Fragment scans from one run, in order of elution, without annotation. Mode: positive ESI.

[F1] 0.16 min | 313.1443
60-100%: [149.0210 / 91.0537]
25-60%: [313.1406 / 205.0831]
0-5%: [239.0677]

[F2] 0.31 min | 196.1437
60-100%: [154.9749 / 113.9495]
25-60%: [196.1424]
5-25%: [179.1010 / 154.0957 / 137.1053 / 112.0487 / 71.9407 / 69.9615]

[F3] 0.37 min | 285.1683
60-100%: [202.9664]
25-60%: [120.9644]
5-25%: [203.0638 / 186.9929]

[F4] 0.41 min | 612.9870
60-100%: [335.1262]
25-60%: [612.9883 / 448.9838 / 284.9709]
5-25%: [553.1007 / 530.9804 / 514.9983 / 449.2608 / 367.0733 / 366.9712 / 301.1484 / 301.1324 / 268.9942 / 202.9668]
0-5%: [553.2053 / 449.0716 / 399.1891 / 186.9961]

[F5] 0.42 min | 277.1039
60-100%: [277.1038]
5-25%: [157.0499]
0-5%: [260.1694 / 259.1716 / 245.1116 / 242.1772 / 242.1409 / 235.1700 / 228.1341 / 217.0792 / 203.0938 / 195.0999 / 195.0535 / 168.1112 / 164.9176 / 157.0194 / 135.0043 / 115.0380]

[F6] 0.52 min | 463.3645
60-100%: [463.3645 / 88.1131]
5-25%: [376.2608]

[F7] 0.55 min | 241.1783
60-100%: [140.0024 / 98.9760]
25-60%: [180.9774]
5-25%: [223.1701 / 223.1265 / 209.1559 / 209.0633 / 200.0605 / 200.0195 / 191.1436 / 187.1517 / 181.1266 / 181.0237 / 163.1492 / 159.0339 / 158.9962 / 147.1204 / 121.1068]

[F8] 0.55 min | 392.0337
60-100%: [376.2594 / 375.2473]
25-60%: [149.0229]
5-25%: [374.2498 / 357.2207 / 350.9812 / 343.2517 / 343.2108 / 325.2376 / 311.2228 / 309.1514 / 308.1986 / 292.1974 / 275.1529 / 271.9408 / 167.0341 / 150.0243 / 88.1143]

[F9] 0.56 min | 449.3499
60-100%: [449.3503]
5-25%: [376.2613 / 74.0981]
0-5%: [302.1851]

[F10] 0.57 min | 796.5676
60-100%: [421.3181]
25-60%: [410.1674 / 409.1635 / 376.2606]
5-25%: [796.5739]

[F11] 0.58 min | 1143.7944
60-100%: [768.5397 / 393.2863]
25-60%: [1143.7944 / 751.5143 / 376.2593]

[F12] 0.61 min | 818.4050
60-100%: [415.2106]
25-60%: [818.4146 / 432.2391 / 387.1792]
5-25%: [404.2071 / 119.0856]
0-5%: [281.1404]

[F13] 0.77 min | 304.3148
60-100%: [212.2372]
25-60%: [91.0548]
5-25%: [58.0675]
0-5%: [269.2112]

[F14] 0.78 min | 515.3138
60-100%: [231.2511 / 230.2477]
5-25%: [101.1090 / 59.0630]
0-5%: [113.0585]

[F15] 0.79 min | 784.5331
60-100%: [784.5308 / 393.2867 / 376.2596]
25-60%: [392.2554]
5-25%: [767.5060 / 230.2484]

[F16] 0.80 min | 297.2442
60-100%: [150.0254 / 149.0219]
25-60%: [280.1625]
5-25%: [297.2422 / 279.2321 / 206.0873 / 205.0850]
0-5%: [183.1388]

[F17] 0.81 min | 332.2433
60-100%: [149.0586]
25-60%: [251.1645 / 191.1797]
5-25%: [332.2463 / 315.2522 / 315.2149 / 315.1267 / 297.2405 / 283.2219 / 283.1935 / 281.0508 / 255.2028 / 223.1680 / 223.0673 / 195.1738 / 135.1166 / 109.1002 / 105.0327]

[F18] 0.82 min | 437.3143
60-100%: [437.3110 / 392.2556]
25-60%: [377.1276 / 374.2434 / 308.1982]
5-25%: [420.3116 / 409.2506 / 377.2668 / 303.1206 / 261.0432 / 256.9636 / 217.0547 / 207.1148]
0-5%: [378.1383 / 319.1979 / 224.1430]

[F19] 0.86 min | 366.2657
60-100%: [88.1132]
25-60%: [366.2651]
0-5%: [279.0933]

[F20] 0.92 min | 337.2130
60-100%: [59.0627]
5-25%: [279.0959]
0-5%: [319.2010]

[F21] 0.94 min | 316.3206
60-100%: [316.3211]
25-60%: [281.2478]
5-25%: [299.2579]
0-5%: [299.2214 / 281.2143 / 272.2927 / 267.1949 / 263.2371 / 256.9656 / 253.2534 / 249.1859 / 245.2260 / 133.0988 / 120.1026 / 102.0903 / 95.0851]

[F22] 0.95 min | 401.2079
60-100%: [401.2089 / 59.0630]
25-60%: [88.1121]
5-25%: [383.3167 / 383.2846 / 366.3048 / 335.1333 / 296.9615 / 240.1352 / 89.1149]
0-5%: [384.3233 / 352.2459 / 343.2198 / 341.2042 / 341.0908 / 323.1945 / 297.0000]

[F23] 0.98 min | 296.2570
60-100%: [296.2567]
25-60%: [149.0225]
5-25%: [279.1581 / 205.0854]

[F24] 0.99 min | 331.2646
60-100%: [314.1460 / 149.0220]
25-60%: [331.2626 / 206.0883 / 150.0254 / 92.0580 / 91.0546]
5-25%: [240.0737 / 205.0849]

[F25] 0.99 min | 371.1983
60-100%: [371.2022 / 268.2621 / 59.0628]
25-60%: [275.2769]
5-25%: [354.3170 / 354.2453 / 353.2552 / 312.2228 / 310.2039 / 279.2368 / 274.2762 / 137.0895 / 129.0554 / 111.0427 / 81.0731]
0-5%: [335.2965 / 242.2499 / 149.1358]

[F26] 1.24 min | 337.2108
60-100%: [337.2147 / 59.0630]

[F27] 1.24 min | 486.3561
60-100%: [486.3571]
25-60%: [88.1125]
0-5%: [469.3013 / 451.3622 / 451.3403 / 419.2867 / 401.3020 / 399.2494 / 383.1190 / 359.2191 / 299.1580]

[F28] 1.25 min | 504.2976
60-100%: [504.3007 / 363.2823]
5-25%: [362.2800 / 361.2716]
0-5%: [469.3803 / 469.3490]

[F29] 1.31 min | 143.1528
60-100%: [143.1544]
5-25%: [101.1086 / 84.0824 / 59.0633]
0-5%: [102.0922 / 60.0470]

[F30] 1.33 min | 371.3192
60-100%: [371.3168 / 59.0622]
5-25%: [355.0876 / 354.3652 / 353.3325 / 353.2638 / 334.7742 / 268.9805 / 241.1861 / 123.1171 / 88.1152]
0-5%: [354.2665 / 129.0508 / 81.0690]

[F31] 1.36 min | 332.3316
60-100%: [332.3311]
25-60%: [240.2688]
5-25%: [91.0554 / 58.0681]

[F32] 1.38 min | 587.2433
60-100%: [587.2487]
5-25%: [309.2124 / 59.0635]
0-5%: [570.4316 / 391.2403 / 390.2354 / 390.2269 / 332.3348 / 301.1302 / 184.0809 / 184.0659 / 177.1097]

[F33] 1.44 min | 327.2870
60-100%: [267.1628]
25-60%: [295.2266 / 98.9843]
5-25%: [327.2908 / 309.2832 / 309.2473 / 277.2202 / 267.2361 / 251.0030 / 233.0365 / 228.0945 / 215.0280 / 187.2274 / 186.2202 / 174.9899 / 153.0727 / 152.0606 / 59.0630]

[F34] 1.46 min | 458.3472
60-100%: [458.3510 / 441.3231]
25-60%: [315.1802]
5-25%: [291.2336 / 165.0913 / 133.0854]
0-5%: [247.2057 / 209.1196 / 121.0649]

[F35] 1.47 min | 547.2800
60-100%: [547.2810]
25-60%: [530.3773]
5-25%: [404.2406 / 383.1327 / 292.2340 / 184.0729 / 59.0622]
0-5%: [545.6165 / 529.3684 / 529.3367 / 425.2186 / 403.2343 / 291.2296 / 248.2087 / 185.0756 / 177.1101 / 133.0881 / 121.0629]

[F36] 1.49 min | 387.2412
60-100%: [267.1619]
5-25%: [370.3040 / 370.1272 / 369.3075 / 329.3280 / 327.2157 / 327.1844 / 327.0853 / 327.0736 / 173.1284 / 59.0632]
0-5%: [370.1705 / 352.3172 / 320.2795 / 301.1381]

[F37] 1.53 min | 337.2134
60-100%: [59.0626]
25-60%: [337.2127]

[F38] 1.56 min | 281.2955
60-100%: [281.2946 / 151.0282]
25-60%: [150.0260 / 149.0224]
5-25%: [207.0911 / 206.0890]
0-5%: [123.0295 / 121.0279]

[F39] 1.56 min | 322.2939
60-100%: [305.2672]
25-60%: [151.0968]
5-25%: [305.2169 / 287.2411 / 287.1414 / 262.9772 / 220.9757 / 133.0881 / 89.0608 / 71.0871]
0-5%: [239.1546]

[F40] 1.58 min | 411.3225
60-100%: [411.3189]
25-60%: [59.0626]
5-25%: [393.3420 / 347.2504 / 293.1784]
0-5%: [393.3282 / 393.2788 / 393.2500 / 361.2791 / 167.0823 / 155.0876 / 133.1411 / 132.1105 / 123.1092 / 121.0965 / 95.0836 / 69.0755]

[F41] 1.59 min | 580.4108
60-100%: [522.3575]
25-60%: [184.0730]
5-25%: [580.4091]
0-5%: [504.3431]

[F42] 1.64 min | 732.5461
60-100%: [732.5483]
5-25%: [544.3384 / 454.2970]
0-5%: [715.5482 / 715.5250 / 714.4296 / 674.4164 / 674.3927 / 547.3359 / 545.3441 / 518.3272 / 518.3058 / 485.2615 / 436.2849 / 313.2755 / 184.0717 / 177.1094 / 133.0865]

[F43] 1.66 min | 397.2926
60-100%: [379.2955]
25-60%: [379.2387 / 369.3134 / 351.3042 / 277.2037 / 197.1304]
5-25%: [380.2805 / 379.3233 / 361.3112 / 361.2885 / 337.2335 / 256.9579 / 183.1151 / 163.1468 / 145.1000 / 121.1025 / 119.0258 / 59.0641]

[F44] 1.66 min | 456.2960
60-100%: [456.2998]
25-60%: [315.2798]
5-25%: [438.2845 / 314.2795 / 313.2752]
0-5%: [439.1894 / 421.3275 / 395.2462 / 389.3053 / 344.9348 / 284.2863 / 282.2784 / 277.2059]

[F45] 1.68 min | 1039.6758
60-100%: [1039.6676]
5-25%: [544.3429 / 518.3171]
0-5%: [1009.4887 / 545.3508 / 544.3149 / 502.3032 / 485.2665 / 459.2420 / 104.1074]

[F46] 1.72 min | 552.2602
60-100%: [492.2400]
25-60%: [431.1891 / 411.3089]
5-25%: [509.2616 / 491.2069 / 389.3120 / 274.2725]
0-5%: [494.2476 / 375.1587]

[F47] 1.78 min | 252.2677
60-100%: [252.2678 / 235.1688]
5-25%: [210.1614 / 179.1056 / 168.1122 / 151.0835 / 126.0659]
0-5%: [210.1232]

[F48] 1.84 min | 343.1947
60-100%: [343.1931]
25-60%: [284.2648]
5-25%: [302.1427 / 283.2632]
0-5%: [301.1434 / 163.0748]

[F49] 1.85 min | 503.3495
60-100%: [503.3470]
5-25%: [460.2554 / 239.1058]
0-5%: [501.7188 / 459.2521 / 459.1609 / 444.2587 / 442.2478 / 406.3567 / 340.2916 / 309.2835 / 221.0937 / 59.0615]

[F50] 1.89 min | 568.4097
60-100%: [510.3560]
5-25%: [568.4100 / 492.3500 / 184.0730]

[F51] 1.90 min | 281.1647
60-100%: [151.0287 / 150.0261]
25-60%: [281.1649 / 149.0228]
5-25%: [207.0926 / 206.0889]

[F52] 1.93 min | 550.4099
60-100%: [272.2572]
5-25%: [272.2970 / 254.2853 / 254.2483]
0-5%: [491.2441]

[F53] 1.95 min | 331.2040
60-100%: [314.1441 / 149.0243]
25-60%: [206.0911 / 150.0270 / 91.0567]
5-25%: [316.1817 / 246.2235 / 240.0847 / 238.1296 / 205.0838 / 98.9853 / 92.0593]
0-5%: [314.2329 / 268.2027 / 264.2378]

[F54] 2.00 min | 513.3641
60-100%: [513.3642]
5-25%: [495.3646 / 184.0739]
0-5%: [496.3915 / 495.3397 / 453.3199 / 453.2889 / 452.2056 / 395.3961 / 369.2014 / 328.2229 / 328.2043 / 327.2068 / 187.0942 / 186.0764 / 185.0776 / 177.1105 / 104.1071]

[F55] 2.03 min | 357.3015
60-100%: [341.0992 / 340.2838 / 339.2862 / 59.0619]
25-60%: [340.3592 / 339.3416 / 339.3131 / 322.2833 / 297.1993 / 282.2825 / 280.2700 / 256.9613]
5-25%: [340.2393 / 307.2602 / 298.2789 / 237.0085 / 102.1279 / 88.1091]

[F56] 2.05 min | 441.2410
60-100%: [441.2400]
5-25%: [367.1963]
0-5%: [424.3507 / 423.3428 / 423.3012 / 398.2560 / 383.3087 / 382.3275 / 381.3051 / 375.2249 / 269.2943 / 265.0387 / 88.1127 / 59.0622]

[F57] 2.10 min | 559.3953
60-100%: [559.3937]
25-60%: [499.2341]
5-25%: [425.1951 / 59.0625]
0-5%: [425.1599 / 412.3163 / 301.1390 / 291.1580 / 213.0043]

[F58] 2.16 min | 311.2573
60-100%: [293.2344 / 276.1916 / 221.1170]
25-60%: [294.2130 / 293.2513 / 279.2261 / 277.1775 / 195.1723 / 183.1376 / 175.1100 / 85.0272]
5-25%: [294.1995 / 294.1838 / 293.1878 / 275.1232 / 234.1843 / 220.1266 / 181.1083]

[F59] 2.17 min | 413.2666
60-100%: [413.2654]
5-25%: [395.2938 / 295.1932]
0-5%: [377.3092 / 377.2838 / 372.2202 / 367.2950 / 367.2706 / 355.2113 / 354.2334 / 353.2378 / 353.1522 / 313.2091 / 312.1748 / 301.1443 / 301.1188 / 157.0161 / 59.0623]

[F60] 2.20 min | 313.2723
60-100%: [295.1959 / 149.0219]
25-60%: [91.0547]
5-25%: [205.0860]

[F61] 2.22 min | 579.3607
60-100%: [301.2129 / 301.1405]
25-60%: [579.3599]

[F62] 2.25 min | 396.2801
60-100%: [295.1947]
5-25%: [379.2850 / 355.2147 / 336.2222 / 287.2364 / 269.2261]

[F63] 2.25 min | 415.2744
60-100%: [295.1951]
5-25%: [415.2801 / 355.2160]
0-5%: [355.2544]

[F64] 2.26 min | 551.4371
60-100%: [551.4360 / 295.1940]

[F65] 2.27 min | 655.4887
60-100%: [655.4867 / 301.2098]
25-60%: [535.4542 / 377.2664]
5-25%: [595.5194 / 595.4844 / 399.2489 / 279.2151]
0-5%: [573.4056 / 565.4767 / 553.4667 / 301.1374]

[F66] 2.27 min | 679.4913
60-100%: [401.2638]
25-60%: [301.2127]
5-25%: [423.2539]
0-5%: [619.3258 / 349.2068 / 300.2913]

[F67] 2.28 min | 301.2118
60-100%: [301.2112]
5-25%: [283.2832 / 271.2826 / 255.2895]
0-5%: [284.3055 / 270.2812 / 265.2714 / 62.0619]

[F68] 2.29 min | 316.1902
60-100%: [316.1895]
25-60%: [299.2560]
5-25%: [299.2286 / 281.2842 / 281.2418 / 267.2312 / 263.1679 / 257.2451 / 256.2651 / 249.2204]
0-5%: [263.2343 / 260.1941 / 245.2234 / 243.0578 / 221.2258 / 123.1129 / 88.1127 / 69.0724]

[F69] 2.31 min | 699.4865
60-100%: [699.4867]
25-60%: [369.2122]
5-25%: [639.4405 / 443.2422]
0-5%: [655.4600 / 655.4232 / 640.3502 / 579.5283 / 516.3751]

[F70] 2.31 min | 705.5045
60-100%: [427.2820]
25-60%: [705.5054]
5-25%: [301.2953 / 301.2104 / 301.1386 / 300.2901]
0-5%: [449.2606]

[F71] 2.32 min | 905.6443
60-100%: [845.6226]
5-25%: [905.6379 / 846.6090 / 785.3608 / 649.4094]

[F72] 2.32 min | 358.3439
60-100%: [341.0946]
25-60%: [59.0631]
5-25%: [341.3039 / 341.2830 / 340.3549 / 298.1782 / 256.9639 / 229.0388 / 215.0208]
0-5%: [299.2003 / 240.2357 / 166.0771]

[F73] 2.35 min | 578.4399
60-100%: [300.2881]
5-25%: [578.4438 / 301.1394 / 282.2812]
0-5%: [437.3245 / 270.2789]

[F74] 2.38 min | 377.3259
60-100%: [377.3247]
25-60%: [336.1864]
5-25%: [256.9648]
0-5%: [334.1706 / 295.1990 / 261.0422 / 139.0965 / 123.1162]

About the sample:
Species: Mus musculus
Run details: method: QTOF positive mode; treatment: palmitate + oleate; material: macrophages; genotype: wild type
Title: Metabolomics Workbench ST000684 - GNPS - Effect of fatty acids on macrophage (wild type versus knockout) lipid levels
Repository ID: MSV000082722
